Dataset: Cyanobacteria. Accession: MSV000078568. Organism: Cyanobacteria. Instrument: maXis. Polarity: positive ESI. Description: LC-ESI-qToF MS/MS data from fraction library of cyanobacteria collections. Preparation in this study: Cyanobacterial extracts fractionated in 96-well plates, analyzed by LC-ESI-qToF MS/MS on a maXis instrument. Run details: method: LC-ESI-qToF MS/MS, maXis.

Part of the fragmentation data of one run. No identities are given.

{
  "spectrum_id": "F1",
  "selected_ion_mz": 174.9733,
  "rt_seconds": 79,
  "peakList": [[174.970, 23], [158.970, 11], [157.958, 9], [156.984, 7], [156.961, 15], [155.018, 6], [154.976, 6], [147.002, 13], [146.007, 50], [144.988, 7], [140.955, 6], [138.996, 8], [138.947, 10], [138.014, 8], [137.001, 60], [136.980, 6], [134.986, 6], [130.036, 5], [125.015, 8], [124.024, 5], [117.007, 6], [116.966, 10], [116.005, 100], [115.952, 6], [115.056, 6], [107.996, 15], [106.999, 84], [106.930, 5], [97.995, 32]]
}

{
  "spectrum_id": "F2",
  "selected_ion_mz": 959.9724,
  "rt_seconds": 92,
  "peakList": [[959.969, 100], [957.973, 12], [864.593, 9], [804.095, 7], [735.654, 8], [644.713, 7], [437.346, 7], [266.134, 8], [251.165, 7]]
}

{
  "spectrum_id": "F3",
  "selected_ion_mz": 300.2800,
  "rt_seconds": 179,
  "peakList": [[300.278, 100], [288.962, 2], [281.035, 2], [275.266, 2], [271.210, 2], [264.242, 2], [263.734, 3], [242.990, 2], [240.989, 5], [235.167, 3], [234.195, 2], [229.082, 2], [228.043, 2], [221.980, 2], [221.112, 2], [217.962, 2], [209.150, 2], [208.173, 3], [197.132, 2], [194.906, 2], [179.965, 2], [177.051, 2], [171.128, 2], [152.051, 2], [149.987, 2], [149.081, 2], [141.148, 2], [140.143, 16], [124.124, 2], [98.973, 2]]
}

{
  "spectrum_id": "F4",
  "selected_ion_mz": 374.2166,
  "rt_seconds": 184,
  "peakList": [[374.215, 100], [356.117, 2], [351.046, 3], [342.192, 6], [332.343, 3], [325.183, 3], [319.157, 3], [297.993, 3], [294.950, 3], [279.130, 3], [268.121, 3], [265.099, 3], [264.108, 3], [251.124, 3], [245.055, 3], [220.080, 5], [216.079, 5], [206.103, 3], [204.085, 3], [198.243, 3], [189.060, 2], [183.122, 3], [178.059, 3], [175.113, 3], [170.095, 5], [166.028, 2], [163.044, 3], [161.096, 2], [155.107, 3], [154.066, 3], [153.064, 2], [152.057, 3], [151.110, 3], [145.089, 3], [135.081, 3], [120.091, 3]]
}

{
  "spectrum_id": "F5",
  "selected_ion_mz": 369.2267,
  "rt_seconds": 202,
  "peakList": [[369.225, 100], [367.672, 6], [361.076, 7], [352.209, 6], [351.272, 5], [350.259, 7], [349.191, 8], [341.108, 6], [335.223, 8], [334.212, 6], [319.046, 6], [318.215, 6], [295.090, 5], [291.197, 6], [282.138, 7], [281.134, 34], [280.875, 6], [267.935, 7], [264.092, 6], [263.174, 6], [248.130, 6], [233.112, 7], [232.076, 6], [229.085, 7], [221.112, 6], [214.911, 7], [209.114, 6], [208.106, 6], [207.096, 6], [206.093, 6], [195.098, 7], [193.117, 5], [186.085, 6], [142.086, 6], [136.994, 7], [129.064, 7]]
}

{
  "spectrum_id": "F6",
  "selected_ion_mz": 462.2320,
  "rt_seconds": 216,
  "peakList": [[462.226, 100], [446.200, 5], [445.220, 6], [444.210, 4], [399.234, 9], [398.284, 4], [398.230, 23], [393.228, 4], [380.217, 10], [318.172, 5], [300.827, 4], [299.173, 4], [295.199, 4], [288.161, 6], [287.168, 4], [275.134, 4], [267.965, 5], [264.099, 5], [261.112, 4], [259.131, 4], [259.089, 4], [258.153, 4], [244.132, 6], [239.069, 4], [235.100, 4], [223.109, 4], [219.104, 4], [205.043, 4], [202.120, 8], [199.087, 4], [183.041, 4], [182.089, 4], [175.036, 4], [167.066, 4], [122.042, 4], [110.981, 4]]
}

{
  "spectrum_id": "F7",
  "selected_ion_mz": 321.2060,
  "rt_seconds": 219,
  "peakList": [[321.204, 100], [319.188, 48], [303.232, 2], [303.197, 2], [301.214, 2], [299.008, 2], [297.087, 2], [285.185, 2], [277.211, 2], [272.174, 3], [263.132, 3], [262.207, 2], [251.152, 2], [249.090, 3], [245.112, 2], [243.027, 2], [241.049, 3], [240.990, 3], [233.166, 3], [202.200, 2], [192.090, 2], [185.131, 3], [180.984, 2], [179.032, 3], [175.002, 2], [167.045, 3], [166.963, 3], [155.005, 4], [153.064, 2], [149.069, 4], [145.101, 2], [131.038, 3], [126.023, 3], [121.000, 2], [119.087, 3], [69.990, 2]]
}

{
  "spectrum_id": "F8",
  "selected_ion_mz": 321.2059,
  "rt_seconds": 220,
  "peakList": [[321.203, 100], [319.187, 50], [319.143, 3], [304.269, 4], [303.242, 3], [303.186, 6], [302.210, 4], [301.073, 4], [292.045, 4], [287.195, 3], [280.172, 4], [279.895, 3], [275.236, 4], [273.090, 3], [269.828, 4], [264.140, 5], [261.051, 3], [257.219, 4], [256.176, 4], [252.311, 4], [245.076, 4], [223.129, 3], [215.130, 4], [207.101, 3], [198.050, 3], [193.115, 3], [185.131, 4], [174.134, 3], [165.903, 3], [153.093, 4], [137.094, 4], [117.013, 3], [105.073, 4], [79.917, 5]]
}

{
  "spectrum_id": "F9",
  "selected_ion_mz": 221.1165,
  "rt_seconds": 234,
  "peakList": [[219.151, 5], [214.060, 5], [182.901, 5], [182.086, 7], [178.060, 7], [177.055, 18], [176.987, 5], [172.065, 6], [171.067, 6], [154.065, 8], [153.956, 5], [150.948, 8], [150.025, 10], [149.024, 100], [147.115, 7], [143.027, 8], [140.961, 5], [133.046, 6], [122.033, 5], [121.039, 8], [105.071, 5], [102.019, 6], [93.077, 5]]
}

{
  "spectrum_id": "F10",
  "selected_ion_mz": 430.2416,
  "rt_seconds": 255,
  "peakList": [[430.238, 100], [428.232, 7], [428.166, 6], [414.210, 9], [410.229, 6], [399.211, 6], [387.187, 8], [385.157, 6], [366.234, 10], [346.177, 6], [336.224, 5], [315.163, 6], [301.146, 5], [295.155, 10], [294.182, 5], [293.025, 6], [286.329, 6], [282.191, 6], [264.124, 5], [253.130, 5], [251.067, 5], [249.096, 9], [245.039, 5], [233.066, 6], [229.127, 6], [226.951, 6], [209.046, 5], [207.103, 6], [199.071, 5], [195.120, 5], [189.109, 5], [188.097, 5], [187.108, 6], [174.089, 5], [123.042, 5], [119.083, 5]]
}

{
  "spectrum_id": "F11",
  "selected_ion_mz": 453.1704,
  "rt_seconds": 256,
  "peakList": [[453.168, 100], [434.731, 6], [416.203, 5], [415.271, 11], [394.840, 7], [379.195, 7], [373.213, 5], [373.152, 7], [367.206, 7], [357.835, 7], [356.908, 7], [351.182, 8], [342.176, 6], [332.158, 8], [301.021, 6], [292.123, 8], [285.264, 11], [279.119, 6], [272.204, 6], [249.112, 7], [239.090, 7], [232.140, 7], [209.170, 8], [184.882, 7], [184.041, 6], [181.054, 7], [180.084, 9], [173.054, 7], [172.115, 7], [168.049, 25], [166.986, 7], [162.087, 11], [156.045, 7], [143.087, 9]]
}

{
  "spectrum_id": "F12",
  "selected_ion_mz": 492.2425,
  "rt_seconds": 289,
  "peakList": [[492.237, 100], [490.245, 4], [475.243, 4], [474.227, 6], [453.928, 4], [430.196, 4], [422.141, 4], [417.842, 4], [400.225, 4], [380.213, 4], [373.138, 4], [367.206, 4], [356.819, 5], [349.150, 5], [343.154, 4], [319.188, 4], [316.205, 5], [295.124, 4], [294.107, 4], [288.918, 5], [288.167, 4], [287.162, 6], [286.952, 4], [286.148, 8], [258.145, 4], [233.111, 4], [220.110, 7], [209.049, 4], [204.097, 4], [203.130, 6], [202.118, 16], [202.069, 6], [189.110, 5], [178.088, 5], [144.093, 4], [115.958, 5]]
}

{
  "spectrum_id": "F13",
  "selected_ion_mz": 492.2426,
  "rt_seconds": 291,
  "peakList": [[492.238, 100], [475.229, 4], [474.227, 5], [399.234, 5], [398.226, 6], [384.210, 4], [368.216, 5], [350.203, 5], [349.157, 5], [342.215, 4], [326.681, 4], [324.666, 4], [316.187, 8], [299.066, 4], [294.123, 4], [288.921, 8], [288.157, 6], [287.155, 4], [270.175, 4], [259.157, 5], [255.883, 4], [243.135, 4], [234.975, 5], [221.058, 4], [220.934, 5], [220.109, 10], [203.129, 4], [202.119, 9], [194.064, 5], [188.108, 4], [173.014, 4], [167.061, 5], [161.103, 4], [158.113, 4], [149.067, 5], [97.067, 4]]
}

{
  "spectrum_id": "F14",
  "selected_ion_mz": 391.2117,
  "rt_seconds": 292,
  "peakList": [[389.231, 17], [360.252, 11], [359.215, 25], [358.206, 16], [357.203, 20], [356.210, 12], [345.392, 12], [341.162, 11], [315.194, 11], [303.124, 24], [295.145, 12], [293.983, 11], [289.130, 12], [288.168, 18], [277.142, 12], [263.087, 46], [259.128, 17], [249.146, 20], [247.129, 28], [246.159, 14], [235.130, 21], [233.114, 20], [228.266, 13], [206.085, 21], [205.082, 69], [201.094, 11], [193.089, 29], [192.073, 25], [191.070, 20], [189.091, 14], [178.076, 14], [177.088, 19], [170.133, 11], [151.035, 100], [139.033, 14], [92.950, 14]]
}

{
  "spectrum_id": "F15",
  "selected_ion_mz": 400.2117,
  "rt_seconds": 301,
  "peakList": [[400.209, 100], [397.192, 4], [384.191, 4], [383.195, 6], [382.201, 13], [380.214, 5], [373.249, 4], [360.294, 4], [319.985, 4], [319.152, 14], [318.166, 8], [314.134, 4], [308.892, 4], [306.056, 4], [302.217, 4], [302.147, 3], [301.141, 5], [300.158, 12], [283.144, 4], [274.154, 5], [266.855, 3], [254.055, 4], [244.099, 4], [237.082, 4], [232.070, 4], [228.067, 4], [227.058, 5], [220.104, 4], [204.095, 4], [203.907, 4], [203.091, 5], [189.077, 5], [143.106, 4], [138.070, 5], [106.131, 3], [91.055, 4]]
}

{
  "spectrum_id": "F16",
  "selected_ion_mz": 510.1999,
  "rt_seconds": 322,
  "peakList": [[510.197, 100], [492.183, 4], [479.270, 2], [461.114, 1], [431.215, 1], [412.186, 2], [400.237, 2], [399.238, 3], [398.229, 23], [385.225, 1], [381.218, 2], [380.221, 2], [376.248, 5], [359.240, 2], [358.238, 4], [353.825, 1], [352.210, 1], [334.116, 1], [327.203, 2], [315.080, 2], [303.197, 2], [245.132, 1], [236.091, 2], [234.092, 4], [233.066, 2], [227.143, 2], [226.145, 1], [220.077, 3], [186.111, 1], [179.091, 1], [174.089, 1], [173.098, 3], [151.059, 2], [119.093, 1], [107.051, 2], [100.074, 2]]
}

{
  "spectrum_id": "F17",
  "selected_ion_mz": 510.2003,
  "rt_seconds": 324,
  "peakList": [[510.197, 100], [493.187, 2], [492.185, 2], [432.212, 1], [411.127, 1], [400.226, 2], [399.234, 5], [398.282, 2], [398.231, 20], [397.098, 1], [385.228, 1], [380.218, 4], [377.247, 2], [376.246, 6], [360.237, 1], [359.246, 2], [358.239, 7], [344.230, 3], [326.210, 1], [318.111, 3], [288.116, 1], [234.093, 6], [227.142, 1], [226.157, 1], [220.071, 1], [219.092, 2], [216.024, 1], [173.114, 1], [161.097, 2], [159.081, 2], [147.078, 1], [146.071, 1], [120.079, 1], [107.047, 2], [103.051, 1], [98.064, 1]]
}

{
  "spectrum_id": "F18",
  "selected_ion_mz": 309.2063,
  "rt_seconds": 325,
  "peakList": [[309.202, 61], [307.223, 19], [302.844, 7], [293.121, 8], [292.197, 9], [291.192, 22], [279.180, 9], [264.164, 7], [263.197, 9], [263.156, 11], [262.058, 7], [257.105, 7], [249.149, 8], [238.992, 7], [236.131, 11], [235.131, 100], [235.009, 9], [229.199, 7], [224.144, 14], [223.132, 10], [222.146, 7], [221.115, 8], [215.057, 7], [208.109, 7], [207.098, 9], [194.125, 17], [191.142, 7], [182.089, 8], [179.072, 7], [155.105, 12], [152.110, 9], [139.078, 7], [124.053, 7], [122.066, 8], [121.064, 29], [120.059, 9]]
}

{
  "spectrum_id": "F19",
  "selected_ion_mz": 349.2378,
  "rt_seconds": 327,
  "peakList": [[349.234, 100], [347.215, 4], [347.163, 5], [333.210, 6], [331.038, 5], [329.891, 6], [329.215, 6], [329.114, 6], [323.155, 5], [318.190, 6], [309.142, 7], [309.115, 5], [307.171, 5], [297.190, 6], [273.009, 8], [259.080, 6], [251.198, 5], [245.148, 6], [238.122, 6], [237.152, 7], [223.093, 6], [216.115, 6], [204.155, 6], [199.115, 8], [185.088, 8], [184.044, 5], [177.165, 6], [162.973, 6], [155.100, 7], [123.078, 5], [121.096, 7]]
}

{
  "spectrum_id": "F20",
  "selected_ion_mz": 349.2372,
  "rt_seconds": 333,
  "peakList": [[349.236, 100], [347.221, 16], [347.192, 5], [331.128, 9], [328.195, 7], [295.203, 7], [273.088, 8], [269.214, 8], [262.329, 7], [255.123, 10], [250.211, 9], [245.188, 10], [237.014, 7], [217.082, 8], [217.026, 8], [213.109, 7], [193.123, 8], [185.131, 9], [175.020, 8], [167.140, 8], [135.056, 8], [133.032, 8], [124.122, 7], [105.073, 8]]
}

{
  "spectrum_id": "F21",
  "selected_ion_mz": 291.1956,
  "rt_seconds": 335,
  "peakList": [[289.152, 31], [285.080, 30], [275.195, 100], [249.090, 34], [239.180, 30], [235.168, 81], [235.093, 34], [229.070, 56], [228.178, 35], [227.094, 33], [223.126, 33], [222.119, 35], [218.071, 29], [215.136, 30], [213.109, 36], [211.062, 47], [210.063, 36], [193.159, 29], [188.152, 32], [185.123, 39], [179.066, 34], [173.133, 68], [171.111, 29], [164.110, 32], [160.130, 36], [147.117, 30], [147.081, 29], [145.103, 31], [135.116, 36], [135.081, 40], [133.102, 67], [131.081, 34], [125.097, 39], [121.104, 31], [119.084, 33], [117.071, 29]]
}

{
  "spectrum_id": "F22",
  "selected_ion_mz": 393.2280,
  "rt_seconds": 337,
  "peakList": [[393.223, 28], [391.214, 5], [373.231, 6], [359.221, 8], [357.116, 3], [355.181, 3], [348.188, 3], [347.182, 6], [315.228, 3], [314.183, 5], [313.171, 5], [310.167, 3], [309.201, 3], [291.190, 4], [290.179, 4], [289.177, 13], [287.741, 3], [269.153, 5], [265.027, 3], [251.127, 3], [247.140, 3], [245.120, 3], [236.136, 15], [235.130, 100], [224.140, 3], [206.087, 3], [205.084, 4], [204.086, 3], [190.104, 4], [181.078, 3], [152.075, 3], [149.020, 3], [147.076, 3], [137.066, 3], [134.033, 3], [107.961, 3]]
}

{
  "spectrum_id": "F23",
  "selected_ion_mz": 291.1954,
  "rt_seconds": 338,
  "peakList": [[291.194, 100], [289.152, 4], [276.197, 4], [275.201, 28], [273.219, 5], [257.190, 8], [247.206, 4], [239.180, 4], [233.148, 5], [232.104, 4], [231.086, 3], [221.152, 5], [219.175, 7], [219.139, 4], [218.159, 3], [215.180, 5], [209.153, 9], [201.191, 3], [199.143, 5], [195.135, 5], [185.134, 5], [175.110, 5], [171.103, 5], [165.129, 7], [160.134, 3], [149.069, 4], [147.116, 7], [143.955, 4], [143.095, 3], [137.099, 4], [133.099, 6], [123.118, 4], [121.100, 3], [109.068, 3], [107.088, 15], [68.016, 3]]
}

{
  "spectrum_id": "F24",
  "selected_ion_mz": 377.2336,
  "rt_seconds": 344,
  "peakList": [[375.245, 20], [375.211, 76], [360.221, 16], [359.214, 25], [343.184, 19], [333.163, 14], [332.190, 19], [331.187, 100], [305.161, 15], [302.189, 15], [292.252, 24], [291.154, 31], [290.145, 16], [289.171, 20], [289.144, 17], [288.167, 20], [283.218, 16], [275.163, 15], [263.074, 14], [253.054, 16], [250.153, 18], [249.130, 15], [236.166, 14], [236.132, 24], [235.128, 66], [234.151, 25], [207.100, 15], [203.117, 16], [194.127, 14], [193.082, 15], [189.089, 25], [164.807, 19], [157.099, 15], [152.073, 14], [151.076, 29], [101.074, 17]]
}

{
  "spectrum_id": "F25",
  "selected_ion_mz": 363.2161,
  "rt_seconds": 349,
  "peakList": [[363.215, 100], [361.236, 66], [361.199, 13], [360.226, 8], [346.247, 5], [344.232, 5], [343.226, 7], [333.130, 4], [329.265, 4], [327.232, 4], [325.173, 7], [323.131, 5], [316.195, 4], [315.192, 4], [297.186, 6], [292.161, 4], [291.164, 6], [286.312, 4], [280.062, 4], [279.178, 8], [259.171, 4], [247.132, 12], [239.178, 4], [226.955, 6], [221.117, 4], [211.062, 5], [205.122, 4], [201.042, 5], [199.147, 4], [199.114, 4], [195.096, 4], [192.116, 5], [183.032, 5], [145.096, 4], [143.103, 4], [131.086, 5]]
}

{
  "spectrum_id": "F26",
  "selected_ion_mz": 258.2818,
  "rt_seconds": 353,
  "peakList": [[256.299, 46], [256.269, 100], [249.077, 62], [234.953, 74], [228.091, 95], [221.126, 62], [218.939, 80], [216.938, 59], [214.949, 74], [213.013, 62], [211.138, 80], [207.173, 62], [205.117, 71], [198.919, 64], [189.163, 62], [183.086, 80], [182.936, 77], [179.008, 64], [153.157, 62], [145.989, 90], [103.053, 67]]
}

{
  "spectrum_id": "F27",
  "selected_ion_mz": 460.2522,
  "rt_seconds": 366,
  "peakList": [[460.249, 100], [454.777, 6], [454.331, 5], [453.000, 4], [441.187, 4], [440.153, 4], [399.091, 6], [398.189, 4], [384.246, 5], [376.900, 4], [374.142, 5], [366.238, 6], [363.212, 4], [352.225, 3], [327.225, 4], [317.133, 5], [313.179, 4], [281.100, 3], [276.135, 5], [275.128, 4], [269.191, 4], [268.160, 4], [252.055, 5], [239.041, 4], [235.128, 4], [225.051, 4], [220.077, 6], [212.088, 4], [188.104, 3], [177.085, 4], [177.054, 5], [159.121, 4], [144.079, 5], [144.000, 5], [93.932, 6]]
}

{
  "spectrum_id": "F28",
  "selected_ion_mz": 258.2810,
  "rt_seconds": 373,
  "peakList": [[258.279, 100], [256.299, 21], [256.261, 6], [256.148, 4], [240.094, 6], [239.096, 11], [234.949, 6], [231.225, 5], [218.936, 6], [211.141, 7], [210.265, 5], [197.026, 5], [196.035, 7], [178.992, 7], [175.154, 5], [174.983, 5], [159.935, 6], [148.072, 7], [123.084, 6], [121.006, 5], [115.054, 5]]
}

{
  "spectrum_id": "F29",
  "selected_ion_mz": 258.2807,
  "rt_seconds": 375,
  "peakList": [[258.279, 100], [256.299, 15], [240.269, 8], [235.961, 6], [233.124, 8], [230.823, 6], [225.068, 9], [224.087, 9], [217.105, 10], [206.098, 7], [205.239, 6], [189.160, 8], [174.039, 7], [172.133, 6], [170.128, 7], [169.024, 7], [155.176, 6], [149.075, 8], [147.117, 6], [117.071, 7], [113.056, 8]]
}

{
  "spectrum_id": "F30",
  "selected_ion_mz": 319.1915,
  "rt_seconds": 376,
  "peakList": [[319.187, 100], [317.299, 2], [317.259, 3], [317.208, 48], [294.048, 2], [285.077, 2], [283.081, 2], [269.073, 2], [261.136, 2], [248.103, 2], [245.157, 2], [223.022, 2], [220.105, 5], [219.099, 25], [207.060, 2], [206.136, 2], [205.081, 4], [199.129, 2], [196.825, 2], [193.087, 5], [189.090, 4], [185.050, 2], [183.119, 2], [178.096, 2], [175.146, 2], [175.107, 2], [175.083, 3], [164.082, 9], [161.093, 2], [149.058, 2], [135.081, 2], [133.101, 2], [133.010, 2], [121.098, 2], [119.048, 2], [107.008, 4]]
}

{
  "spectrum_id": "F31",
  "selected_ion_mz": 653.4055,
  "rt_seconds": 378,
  "peakList": [[636.370, 7], [634.409, 8], [597.368, 8], [423.201, 9], [399.150, 7], [361.160, 7], [359.221, 7], [359.165, 7], [358.210, 7], [357.197, 33], [351.191, 7], [344.164, 7], [343.168, 13], [342.171, 24], [341.170, 100], [339.193, 7], [339.085, 7], [337.233, 7], [337.076, 7], [288.059, 8], [278.034, 7], [270.041, 9], [269.064, 7], [252.099, 7], [241.086, 8], [230.128, 7], [225.092, 9], [217.199, 6], [211.063, 7], [205.043, 7], [199.065, 8], [188.780, 7], [186.064, 12], [185.052, 7], [158.108, 6], [135.118, 7]]
}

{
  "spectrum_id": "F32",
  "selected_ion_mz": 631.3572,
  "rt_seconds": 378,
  "peakList": [[631.348, 8], [355.164, 2], [354.164, 3], [353.163, 5], [336.221, 7], [335.219, 44], [335.154, 10], [321.188, 3], [320.192, 22], [319.187, 100], [317.208, 8], [317.143, 7], [281.063, 2], [248.132, 2], [247.130, 6], [221.047, 2], [219.098, 7], [208.103, 3], [207.099, 21], [206.125, 2], [189.090, 3], [181.051, 2], [161.094, 3]]
}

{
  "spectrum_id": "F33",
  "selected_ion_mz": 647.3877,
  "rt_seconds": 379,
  "peakList": [[645.744, 6], [497.985, 5], [398.920, 5], [371.133, 6], [369.203, 5], [369.177, 5], [367.214, 5], [367.148, 7], [355.171, 6], [353.162, 31], [353.132, 9], [351.212, 8], [351.143, 6], [336.224, 20], [336.164, 7], [335.219, 100], [335.153, 15], [319.189, 7], [317.205, 16], [292.075, 6], [251.128, 5], [247.134, 15], [246.126, 6], [237.079, 5], [232.874, 7], [223.060, 7], [221.017, 5], [215.028, 6], [213.081, 7], [211.062, 6], [209.053, 5], [207.126, 5], [207.099, 25], [200.012, 5], [195.096, 8], [174.105, 5]]
}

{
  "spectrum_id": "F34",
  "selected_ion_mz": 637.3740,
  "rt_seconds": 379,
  "peakList": [[637.375, 6], [441.241, 4], [359.184, 4], [343.232, 6], [342.176, 16], [341.169, 100], [337.219, 5], [335.216, 8], [335.153, 12], [332.103, 5], [327.106, 4], [323.216, 5], [323.154, 5], [321.184, 6], [317.143, 4], [279.220, 4], [271.088, 4], [252.146, 4], [249.046, 4], [245.163, 5], [241.082, 8], [228.106, 4], [227.842, 4], [227.058, 5], [221.088, 5], [220.094, 5], [207.094, 8], [206.133, 5], [202.132, 4], [187.148, 4], [186.064, 4], [171.041, 5], [159.000, 4], [136.989, 4], [131.086, 5], [103.989, 4]]
}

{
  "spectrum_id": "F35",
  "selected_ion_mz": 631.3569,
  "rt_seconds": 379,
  "peakList": [[631.352, 11], [354.170, 4], [353.165, 14], [337.234, 3], [336.222, 11], [336.155, 3], [335.220, 45], [335.153, 16], [321.193, 4], [320.190, 18], [319.188, 100], [318.211, 3], [317.207, 8], [317.144, 6], [248.133, 3], [247.130, 3], [219.099, 3], [207.099, 16]]
}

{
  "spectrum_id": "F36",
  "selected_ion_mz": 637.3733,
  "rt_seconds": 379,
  "peakList": [[605.818, 4], [599.345, 5], [380.207, 5], [353.159, 8], [345.202, 5], [344.223, 4], [343.227, 7], [342.171, 35], [341.170, 100], [340.222, 4], [339.212, 5], [337.162, 5], [335.215, 6], [335.155, 8], [328.670, 4], [324.146, 5], [323.222, 5], [323.152, 4], [322.178, 7], [320.088, 5], [319.192, 9], [307.188, 4], [291.171, 4], [283.121, 4], [272.125, 4], [241.076, 11], [238.872, 5], [236.062, 5], [227.065, 8], [214.083, 5], [208.097, 4], [207.102, 5], [186.065, 6], [172.042, 6], [171.901, 5], [171.038, 10]]
}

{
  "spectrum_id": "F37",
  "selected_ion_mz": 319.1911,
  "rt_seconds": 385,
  "peakList": [[319.188, 100], [317.335, 3], [317.207, 29], [317.175, 5], [302.219, 3], [301.219, 8], [280.912, 2], [265.194, 3], [248.101, 6], [240.178, 3], [239.178, 2], [227.184, 2], [224.090, 3], [222.113, 3], [220.102, 6], [219.099, 28], [205.125, 2], [205.085, 3], [202.103, 2], [201.126, 3], [195.108, 3], [193.084, 7], [192.073, 2], [189.089, 3], [185.139, 3], [181.056, 3], [178.102, 2], [177.088, 2], [167.084, 2], [164.081, 8], [152.115, 3], [141.127, 4], [137.094, 4], [135.083, 2], [120.047, 3], [91.061, 2]]
}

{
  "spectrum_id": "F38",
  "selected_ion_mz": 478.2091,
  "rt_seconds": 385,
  "peakList": [[478.204, 100], [445.267, 6], [405.682, 8], [383.165, 7], [369.134, 7], [366.238, 14], [365.199, 7], [361.065, 8], [356.229, 7], [353.160, 7], [346.267, 9], [345.267, 14], [344.254, 27], [343.222, 13], [341.159, 10], [313.165, 8], [307.181, 7], [270.185, 6], [231.186, 8], [217.116, 6], [207.091, 6], [194.159, 8], [176.099, 7], [174.092, 9], [165.117, 10], [155.097, 9], [142.944, 10], [137.054, 8], [131.091, 7], [115.926, 6]]
}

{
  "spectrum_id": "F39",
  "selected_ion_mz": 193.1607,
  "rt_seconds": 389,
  "peakList": [[193.160, 100], [191.109, 4], [179.104, 5], [173.101, 4], [168.985, 5], [167.072, 5], [163.072, 6], [159.121, 4], [159.096, 6], [152.963, 5], [150.096, 4], [149.106, 5], [148.060, 5], [145.101, 5], [133.980, 5], [130.036, 5], [129.075, 4], [119.085, 5], [108.055, 5], [107.048, 6], [106.075, 4], [95.051, 17]]
}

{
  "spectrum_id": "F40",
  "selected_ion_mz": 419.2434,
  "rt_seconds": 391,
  "peakList": [[419.242, 18], [417.257, 11], [403.285, 9], [385.237, 32], [383.226, 10], [332.150, 16], [331.151, 100], [322.244, 15], [321.240, 16], [319.190, 47], [314.142, 10], [301.183, 9], [293.114, 9], [288.167, 18], [287.162, 29], [274.147, 11], [273.142, 19], [254.989, 9], [236.104, 12], [220.107, 13], [219.099, 95], [208.121, 12], [206.099, 8], [205.085, 9], [199.071, 31], [196.077, 9], [180.074, 16], [179.068, 42], [178.096, 10], [169.032, 9], [167.067, 14], [166.059, 8], [165.086, 8], [136.048, 10], [123.045, 13], [97.028, 8]]
}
